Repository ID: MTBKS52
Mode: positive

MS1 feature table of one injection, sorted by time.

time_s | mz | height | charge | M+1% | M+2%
733 | 115.965 | 3.4e1 | - | - | -
733 | 108.962 | 1.2e1 | - | - | -
734 | 112.963 | 1.3e1 | - | - | -
734 | 114.966 | 7.8e0 | - | - | -
735 | 158.964 | 6.0e1 | - | - | -
735 | 156.990 | 1.4e1 | - | - | -
736 | 544.370 | 1.0e1 | - | - | -
736 | 460.337 | 6.1e0 | - | - | -
736 | 139.040 | 6.1e0 | - | - | -
736 | 128.959 | 3.6e1 | - | - | -
736 | 101.509 | 9.8e0 | - | - | -
737 | 182.974 | 6.2e1 | - | - | -
737 | 155.986 | 6.3e0 | - | - | -
738 | 163.994 | 9.1e0 | - | - | -
738 | 139.992 | 6.9e1 | - | - | -
738 | 113.967 | 5.5e1 | - | - | -
738 | 371.273 | 2.7e1 | - | - | -
739 | 149.996 | 1.1e1 | - | - | -
739 | 113.019 | 1.8e1 | - | - | -
739 | 108.022 | 8.1e0 | - | - | -
740 | 158.969 | 6.2e1 | - | - | -
740 | 113.014 | 2.3e1 | - | - | -
740 | 140.955 | 1.6e1 | - | - | -
740 | 160.988 | 4.1e0 | - | - | -
741 | 143.968 | 4.4e1 | - | - | -
741 | 113.967 | 5.1e1 | - | - | -
741 | 169.983 | 1.1e1 | - | - | -
742 | 112.518 | 2.7e1 | - | - | -
743 | 149.983 | 1.0e1 | - | - | -
743 | 184.989 | 5.7e1 | - | - | -
743 | 113.964 | 4.8e1 | - | - | -
744 | 101.072 | 1.9e1 | - | - | -
744 | 125.972 | 2.3e1 | - | - | -
744 | 113.018 | 2.1e1 | - | - | -
744 | 171.999 | 6.1e0 | - | - | -
745 | 111.523 | 5.0e1 | - | - | -
745 | 155.971 | 5.3e0 | - | - | -
746 | 140.999 | 3.5e1 | - | - | -
746 | 112.962 | 1.3e1 | - | - | -
746 | 143.968 | 4.9e1 | - | - | -
746 | 101.511 | 8.0e0 | - | - | -
746 | 110.970 | 7.6e0 | - | - | -
747 | 101.973 | 7.1e0 | - | - | -
748 | 113.013 | 2.9e1 | - | - | -
748 | 201.006 | 8.1e0 | - | - | -
748 | 130.967 | 2.6e1 | - | - | -
748 | 137.961 | 1.0e1 | - | - | -
748 | 125.985 | 9.4e0 | - | - | -
749 | 653.241 | 6.1e0 | - | - | -
750 | 140.957 | 2.0e1 | - | - | -
750 | 102.510 | 8.1e0 | - | - | -
750 | 141.967 | 8.2e1 | - | - | -
750 | 158.969 | 6.2e1 | - | - | -
750 | 146.975 | 6.1e0 | - | - | -
751 | 115.968 | 3.6e1 | - | - | -
751 | 145.949 | 2.2e1 | - | - | -
751 | 557.454 | 9.1e0 | - | - | -
752 | 138.974 | 1.2e1 | - | - | -
752 | 101.011 | 1.0e1 | - | - | -
752 | 100.960 | 8.1e0 | - | - | -
752 | 141.973 | 8.8e1 | - | - | -
752 | 241.889 | 2.8e1 | - | - | -
753 | 149.030 | 3.1e1 | - | - | -
753 | 579.293 | 1.7e1 | - | - | -
753 | 102.093 | 8.0e0 | - | - | -
753 | 301.143 | 4.9e1 | - | - | -
753 | 112.953 | 1.2e1 | - | - | -
754 | 125.963 | 1.2e1 | - | - | -
754 | 181.986 | 5.1e0 | - | - | -
754 | 152.968 | 5.1e0 | - | - | -
755 | 149.035 | 2.9e1 | - | - | -
755 | 101.508 | 1.7e1 | - | - | -
755 | 108.963 | 1.3e1 | - | - | -
755 | 110.020 | 5.2e1 | - | - | -
756 | 154.972 | 3.3e1 | - | - | -
756 | 143.962 | 4.7e1 | - | - | -
756 | 101.070 | 2.1e1 | - | - | -
757 | 100.015 | 2.0e1 | - | - | -
758 | 113.018 | 3.4e1 | - | - | -
758 | 111.975 | 1.0e1 | - | - | -
758 | 303.886 | 4.1e0 | - | - | -
759 | 112.521 | 2.6e1 | - | - | -
759 | 147.960 | 5.4e0 | - | - | -
759 | 473.328 | 3.1e1 | - | - | -
760 | 115.968 | 3.8e1 | - | - | -
760 | 142.991 | 1.6e1 | - | - | -
760 | 111.843 | 5.1e0 | - | - | -
760 | 100.509 | 6.6e1 | - | - | -
761 | 111.522 | 5.2e1 | - | - | -
761 | 101.509 | 1.0e1 | - | - | -
761 | 109.966 | 9.1e0 | - | - | -
761 | 223.993 | 5.3e1 | - | - | -
761 | 254.889 | 7.1e0 | - | - | -
762 | 138.975 | 1.5e1 | - | - | -
762 | 451.409 | 1.0e1 | - | - | -
763 | 143.965 | 5.6e1 | - | - | -
763 | 100.009 | 1.3e1 | - | - | -
763 | 114.076 | 1.1e1 | - | - | -
763 | 172.981 | 9.4e0 | - | - | -
763 | 168.002 | 9.0e0 | - | - | -
763 | 139.992 | 8.8e1 | - | - | -
764 | 124.969 | 7.4e0 | - | - | -
764 | 102.032 | 6.1e0 | - | - | -
765 | 100.955 | 8.1e0 | - | - | -
765 | 114.974 | 5.7e0 | - | - | -
765 | 113.016 | 3.1e1 | - | - | -
765 | 149.942 | 7.1e0 | - | - | -
766 | 154.993 | 2.3e1 | - | - | -
766 | 150.000 | 1.0e1 | - | - | -
766 | 185.984 | 5.1e0 | - | - | -
767 | 158.967 | 4.8e1 | - | - | -
767 | 138.980 | 2.4e1 | - | - | -
767 | 119.960 | 4.1e0 | - | - | -
767 | 430.332 | 1.6e1 | - | - | -
767 | 101.960 | 8.1e0 | - | - | -
768 | 429.320 | 5.4e1 | - | - | -
768 | 100.511 | 6.5e1 | - | - | -
768 | 128.948 | 2.3e1 | - | - | -
768 | 183.994 | 5.4e0 | - | - | -
769 | 184.990 | 7.3e1 | - | - | -
769 | 115.967 | 3.5e1 | - | - | -
769 | 195.994 | 1.6e1 | - | - | -
769 | 108.025 | 5.1e0 | - | - | -
769 | 113.017 | 3.2e1 | - | - | -
769 | 163.990 | 9.1e0 | - | - | -
769 | 102.512 | 6.8e0 | - | - | -
770 | 101.008 | 1.1e1 | - | - | -
770 | 182.973 | 7.1e1 | - | - | -
771 | 407.312 | 1.1e1 | - | - | -
771 | 178.993 | 1.2e1 | - | - | -
772 | 100.009 | 2.3e1 | - | - | -
772 | 153.968 | 1.7e1 | - | - | -
772 | 110.022 | 4.2e1 | - | - | -
772 | 140.959 | 2.7e1 | - | - | -
772 | 153.992 | 1.2e1 | - | - | -
773 | 165.989 | 3.4e1 | - | - | -
773 | 114.073 | 6.4e0 | - | - | -
773 | 144.976 | 1.0e1 | - | - | -
773 | 286.897 | 6.1e0 | - | - | -
774 | 245.881 | 1.5e1 | - | - | -
774 | 109.026 | 4.1e0 | - | - | -
774 | 538.529 | 4.1e0 | - | - | -
774 | 363.314 | 1.6e1 | - | - | -
775 | 241.875 | 2.2e1 | - | - | -
775 | 101.967 | 8.4e0 | - | - | -
775 | 109.975 | 7.4e0 | - | - | -
775 | 182.972 | 6.8e1 | - | - | -
775 | 113.017 | 3.3e1 | - | - | -
775 | 169.986 | 9.1e0 | - | - | -
775 | 100.963 | 7.1e0 | - | - | -
776 | 127.984 | 4.1e0 | - | - | -
776 | 186.981 | 4.4e1 | - | - | -
776 | 154.976 | 4.3e1 | - | - | -
776 | 112.961 | 1.1e1 | - | - | -
777 | 284.908 | 1.5e1 | - | - | -
777 | 108.963 | 1.5e1 | - | - | -
777 | 183.977 | 1.3e1 | - | - | -
777 | 469.374 | 6.1e0 | - | - | -
777 | 518.493 | 3.0e0 | - | - | -
778 | 101.006 | 9.1e0 | - | - | -
778 | 141.964 | 6.2e1 | - | - | -
778 | 117.962 | 1.8e1 | - | - | -
779 | 158.965 | 3.8e1 | - | - | -
779 | 341.258 | 1.6e1 | - | - | -
779 | 473.355 | 1.3e1 | - | - | -
779 | 314.929 | 4.1e0 | - | - | -
779 | 145.956 | 2.3e1 | - | - | -
779 | 101.510 | 1.1e1 | - | - | -
780 | 144.987 | 1.8e1 | - | - | -
780 | 182.975 | 7.5e1 | - | - | -
780 | 143.965 | 4.5e1 | - | - | -
780 | 115.970 | 3.7e1 | - | - | -
780 | 678.488 | 1.2e1 | - | - | -
781 | 113.969 | 4.3e1 | - | - | -
781 | 114.078 | 1.1e1 | - | - | -
781 | 610.649 | 5.1e0 | - | - | -
782 | 256.916 | 9.1e0 | - | - | -
782 | 155.978 | 1.0e1 | - | - | -
782 | 614.433 | 4.1e0 | - | - | -
783 | 184.992 | 7.5e1 | - | - | -
783 | 113.013 | 3.3e1 | - | - | -
783 | 151.978 | 1.3e1 | - | - | -
783 | 111.976 | 1.0e1 | - | - | -
783 | 100.011 | 1.7e1 | - | - | -
784 | 195.999 | 1.6e1 | - | - | -
784 | 570.500 | 1.1e1 | - | - | -
784 | 196.996 | 8.1e0 | - | - | -
784 | 150.001 | 7.9e0 | - | - | -
784 | 109.518 | 7.1e0 | - | - | -
785 | 182.971 | 7.2e1 | - | - | -
785 | 223.994 | 4.7e1 | - | - | -
785 | 102.092 | 8.1e0 | - | - | -
785 | 141.000 | 4.7e1 | - | - | -
785 | 158.969 | 4.4e1 | - | - | -
785 | 125.969 | 1.8e1 | - | - | -
786 | 274.877 | 1.1e1 | - | - | -
786 | 143.965 | 6.5e1 | - | - | -
787 | 114.014 | 9.1e0 | - | - | -
787 | 117.967 | 1.6e1 | - | - | -
787 | 111.824 | 3.7e0 | - | - | -
788 | 101.075 | 2.2e1 | - | - | -
788 | 126.976 | 1.5e1 | - | - | -
788 | 124.957 | 9.1e0 | - | - | -
788 | 157.001 | 1.6e1 | - | - | -
788 | 575.393 | 1.1e1 | - | - | -
788 | 319.287 | 7.0e0 | - | - | -
788 | 463.291 | 5.1e0 | - | - | -
789 | 140.952 | 2.6e1 | - | - | -
789 | 102.031 | 7.1e0 | - | - | -
789 | 261.227 | 4.5e0 | - | - | -
789 | 154.979 | 5.1e1 | - | - | -
789 | 139.117 | 3.0e0 | - | - | -
790 | 115.966 | 3.8e1 | - | - | -
790 | 145.954 | 3.1e1 | - | - | -
790 | 550.546 | 1.0e1 | - | - | -
790 | 153.956 | 1.0e1 | - | - | -
791 | 130.980 | 9.3e0 | - | - | -
791 | 101.010 | 1.0e1 | - | - | -
791 | 179.999 | 7.1e0 | - | - | -
792 | 551.356 | 1.6e1 | - | - | -
792 | 101.506 | 1.1e1 | - | - | -
792 | 149.994 | 1.1e1 | - | - | -
793 | 184.991 | 6.5e1 | - | - | -
793 | 108.964 | 1.4e1 | - | - | -
793 | 143.966 | 7.1e1 | - | - | -
793 | 113.966 | 3.6e1 | - | - | -
793 | 145.957 | 2.5e1 | - | - | -
793 | 448.394 | 6.1e0 | - | - | -
794 | 186.971 | 3.1e1 | - | - | -
794 | 125.969 | 1.7e1 | - | - | -
794 | 159.977 | 8.1e0 | - | - | -
794 | 102.030 | 5.1e0 | - | - | -
795 | 137.970 | 2.0e1 | - | - | -
795 | 111.904 | 6.3e0 | - | - | -
795 | 165.989 | 4.1e1 | - | - | -
795 | 110.524 | 8.1e0 | - | - | -
796 | 182.972 | 7.2e1 | - | - | -
796 | 117.960 | 1.3e1 | - | - | -
796 | 151.974 | 1.0e1 | - | - | -
796 | 291.886 | 8.1e0 | - | - | -
796 | 114.974 | 4.1e0 | - | - | -
797 | 567.207 | 8.1e0 | - | - | -
797 | 142.990 | 1.8e1 | - | - | -
797 | 188.974 | 6.1e0 | - | - | -
798 | 157.002 | 1.5e1 | - | - | -
798 | 108.021 | 1.0e1 | - | - | -
798 | 436.408 | 9.1e0 | - | - | -
798 | 110.020 | 4.1e1 | - | - | -
798 | 128.950 | 1.4e1 | - | - | -
798 | 529.485 | 3.0e0 | - | - | -
799 | 182.966 | 5.9e1 | - | - | -
799 | 149.997 | 1.1e1 | - | - | -
799 | 101.011 | 8.6e0 | - | - | -
799 | 102.087 | 5.1e0 | - | - | -
799 | 102.504 | 5.1e0 | - | - | -
800 | 509.295 | 3.7e1 | - | - | -
800 | 410.383 | 8.1e0 | - | - | -
800 | 114.080 | 7.9e0 | - | - | -
801 | 182.973 | 7.0e1 | - | - | -
801 | 186.978 | 4.0e1 | - | - | -
801 | 115.968 | 3.7e1 | - | - | -
801 | 113.017 | 3.5e1 | - | - | -
801 | 137.971 | 2.0e1 | - | - | -
801 | 124.964 | 1.5e1 | - | - | -
801 | 526.467 | 1.2e1 | - | - | -
801 | 101.963 | 5.1e0 | - | - | -
802 | 165.991 | 3.5e1 | - | - | -
802 | 113.967 | 3.4e1 | - | - | -
802 | 100.014 | 2.5e1 | - | - | -
802 | 606.608 | 7.1e0 | - | - | -
803 | 509.274 | 2.5e1 | - | - | -
803 | 111.920 | 4.1e0 | - | - | -
803 | 111.523 | 6.7e1 | - | - | -
804 | 128.950 | 1.5e1 | - | - | -
804 | 101.013 | 1.0e1 | - | - | -
804 | 100.956 | 9.1e0 | - | - | -
804 | 101.956 | 6.1e0 | - | - | -
805 | 241.887 | 2.5e1 | - | - | -
805 | 137.965 | 2.3e1 | - | - | -
805 | 223.995 | 5.5e1 | - | - | -
805 | 154.972 | 4.0e1 | - | - | -
805 | 125.967 | 1.9e1 | - | - | -
805 | 117.957 | 1.2e1 | - | - | -
806 | 182.969 | 7.3e1 | - | - | -
806 | 153.961 | 1.2e1 | - | - | -
807 | 141.000 | 4.8e1 | - | - | -
807 | 108.962 | 1.4e1 | - | - | -
808 | 111.521 | 4.9e1 | - | - | -
808 | 153.991 | 8.4e0 | - | - | -
808 | 215.880 | 7.1e0 | - | - | -
808 | 100.025 | 7.1e0 | - | - | -
808 | 112.517 | 2.8e1 | - | - | -
808 | 417.243 | 2.5e1 | - | - | -
808 | 101.512 | 1.9e1 | - | - | -
809 | 165.993 | 3.4e1 | - | - | -
809 | 284.916 | 1.3e1 | - | - | -
809 | 114.077 | 8.1e0 | - | - | -
809 | 109.020 | 7.1e0 | - | - | -
810 | 167.995 | 8.1e0 | - | - | -
810 | 117.962 | 1.8e1 | - | - | -
810 | 140.958 | 1.7e1 | - | - | -
810 | 566.562 | 8.1e0 | - | - | -
811 | 443.339 | 2.8e1 | - | - | -
811 | 112.965 | 6.9e0 | - | - | -
811 | 130.969 | 1.2e1 | - | - | -
812 | 102.034 | 8.1e0 | - | - | -
812 | 662.644 | 8.1e0 | - | - | -
812 | 313.257 | 7.1e0 | - | - | -
812 | 602.536 | 6.1e0 | - | - | -
812 | 839.583 | 3.5e0 | - | - | -
812 | 372.349 | 3.0e0 | - | - | -
813 | 143.965 | 6.5e1 | - | - | -
813 | 457.233 | 2.7e1 | - | - | -
813 | 142.992 | 2.7e1 | - | - | -
813 | 491.162 | 1.3e1 | - | - | -
814 | 158.967 | 2.6e1 | - | - | -
814 | 101.509 | 1.1e1 | - | - | -
814 | 142.951 | 4.1e0 | - | - | -
815 | 115.964 | 3.2e1 | - | - | -
815 | 108.018 | 8.7e0 | - | - | -
815 | 223.993 | 5.5e1 | - | - | -
816 | 126.975 | 1.0e1 | - | - | -
816 | 574.541 | 8.1e0 | - | - | -
817 | 184.993 | 9.7e1 | - | - | -
817 | 125.977 | 1.9e1 | - | - | -
817 | 113.965 | 2.9e1 | - | - | -
817 | 101.072 | 2.0e1 | - | - | -
817 | 100.946 | 4.1e0 | - | - | -
818 | 182.970 | 7.9e1 | - | - | -
818 | 117.965 | 1.7e1 | - | - | -
818 | 536.521 | 1.1e1 | - | - | -
818 | 538.513 | 8.1e0 | - | - | -
818 | 110.519 | 7.1e0 | - | - | -
819 | 154.974 | 4.1e1 | - | - | -
819 | 115.970 | 3.5e1 | - | - | -
819 | 313.233 | 6.1e0 | - | - | -
819 | 153.962 | 1.3e1 | - | - | -
820 | 100.975 | 5.3e0 | - | - | -
820 | 243.893 | 4.7e1 | - | - | -
820 | 101.067 | 2.5e1 | - | - | -
820 | 487.352 | 1.7e1 | - | - | -
821 | 137.968 | 2.2e1 | - | - | -
821 | 111.522 | 6.5e1 | - | - | -
821 | 310.879 | 4.1e0 | - | - | -
822 | 108.965 | 1.4e1 | - | - | -
822 | 101.507 | 1.3e1 | - | - | -
822 | 141.974 | 7.2e1 | - | - | -
822 | 223.998 | 5.8e1 | - | - | -
822 | 128.965 | 9.1e0 | - | - | -
823 | 110.019 | 3.7e1 | - | - | -
823 | 284.908 | 1.9e1 | - | - | -
823 | 438.410 | 1.7e1 | - | - | -
823 | 574.520 | 7.1e0 | - | - | -
823 | 562.527 | 1.2e1 | - | - | -
824 | 450.412 | 1.6e1 | - | - | -
824 | 147.945 | 7.1e0 | - | - | -
824 | 112.521 | 4.2e1 | - | - | -
825 | 101.012 | 1.6e1 | - | - | -
825 | 151.988 | 7.1e0 | - | - | -
825 | 186.983 | 4.4e1 | - | - | -
825 | 435.220 | 6.1e0 | - | - | -
826 | 144.990 | 1.8e1 | - | - | -
826 | 126.958 | 6.1e0 | - | - | -
827 | 102.034 | 8.1e0 | - | - | -
827 | 592.589 | 1.5e1 | - | - | -
828 | 112.517 | 3.5e1 | - | - | -
828 | 510.505 | 1.6e1 | - | - | -
829 | 183.984 | 1.7e1 | - | - | -
829 | 100.508 | 7.2e1 | - | - | -
829 | 223.995 | 6.4e1 | - | - | -
830 | 113.017 | 3.5e1 | - | - | -
830 | 618.565 | 1.1e1 | - | - | -
831 | 245.881 | 1.7e1 | - | - | -
832 | 101.071 | 2.7e1 | - | - | -
832 | 101.514 | 1.7e1 | - | - | -
832 | 580.592 | 1.3e1 | - | - | -
832 | 241.885 | 2.7e1 | - | - | -
833 | 113.020 | 3.4e1 | - | - | -
833 | 424.398 | 1.9e1 | - | - | -
833 | 125.968 | 1.6e1 | - | - | -
833 | 143.969 | 7.2e1 | - | - | -
833 | 284.917 | 1.8e1 | - | - | -
833 | 536.523 | 1.1e1 | - | - | -
834 | 182.970 | 8.3e1 | - | - | -
834 | 224.992 | 1.2e1 | - | - | -
834 | 108.022 | 9.5e0 | - | - | -
834 | 112.517 | 3.2e1 | - | - | -
834 | 664.665 | 8.1e0 | - | - | -
834 | 662.432 | 7.0e0 | - | - | -
835 | 510.496 | 1.2e1 | - | - | -
835 | 145.962 | 3.3e1 | - | - | -
835 | 183.973 | 1.9e1 | - | - | -
835 | 114.013 | 9.1e0 | - | - | -
836 | 110.021 | 3.6e1 | - | - | -
836 | 558.516 | 9.4e0 | - | - | -
836 | 114.081 | 7.9e0 | - | - | -
836 | 113.014 | 3.6e1 | - | - | -
836 | 154.979 | 3.3e1 | - | - | -
836 | 600.537 | 9.1e0 | - | - | -
836 | 490.417 | 8.1e0 | - | - | -
